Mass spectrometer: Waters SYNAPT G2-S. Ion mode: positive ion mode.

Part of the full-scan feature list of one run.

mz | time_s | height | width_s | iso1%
1182.017 | 364 | 4.9e4 | 8 | -
1180.644 | 364 | 1.9e4 | 8 | -
1050.409 | 364 | 1.5e4 | 7 | -
1181.869 | 365 | 6.0e4 | 6 | -
1166.243 | 366 | 2.1e4 | 5 | -
1169.018 | 366 | 1.7e4 | 5 | -
1097.539 | 366 | 1.6e4 | 3 | -
984.750 | 366 | 8.0e3 | 4 | -
1036.740 | 368 | 1.3e4 | 3 | -
1169.998 | 369 | 3.7e4 | 7 | -
1170.511 | 369 | 9.4e3 | 4 | -
1050.569 | 370 | 1.8e4 | 7 | -
984.858 | 370 | 1.6e4 | 6 | -
1101.653 | 371 | 2.7e4 | 6 | -
1100.656 | 371 | 1.7e4 | 6 | -
1100.300 | 371 | 1.6e4 | 5 | 55
1097.479 | 371 | 1.5e4 | 5 | -
1170.382 | 374 | 3.7e4 | 5 | -
1170.133 | 374 | 2.2e4 | 9 | -
1166.269 | 374 | 1.5e4 | 7 | -
1101.778 | 374 | 1.4e4 | 7 | -
1112.140 | 374 | 1.3e4 | 6 | -
1169.138 | 374 | 1.1e4 | 10 | -
218.154 | 376 | 8.6e4 | 4 | -
1050.573 | 376 | 3.6e4 | 5 | -
1181.766 | 376 | 2.7e4 | 6 | -
1039.404 | 376 | 2.2e4 | 5 | -
1036.955 | 376 | 2.2e4 | 6 | -
1100.711 | 376 | 1.7e4 | 5 | -
1170.064 | 376 | 1.6e4 | 8 | -
1100.358 | 376 | 1.5e4 | 7 | 105
1097.836 | 376 | 1.5e4 | 4 | -
1181.642 | 376 | 1.3e4 | 11 | -
1172.387 | 376 | 9.2e3 | 4 | -
1169.696 | 376 | 7.8e3 | 9 | -
1170.452 | 377 | 1.6e4 | 6 | -
982.220 | 377 | 8.4e3 | 7 | -
985.532 | 377 | 7.8e3 | 9 | -
1170.632 | 378 | 2.6e4 | 8 | -
1169.510 | 378 | 2.0e4 | 4 | -
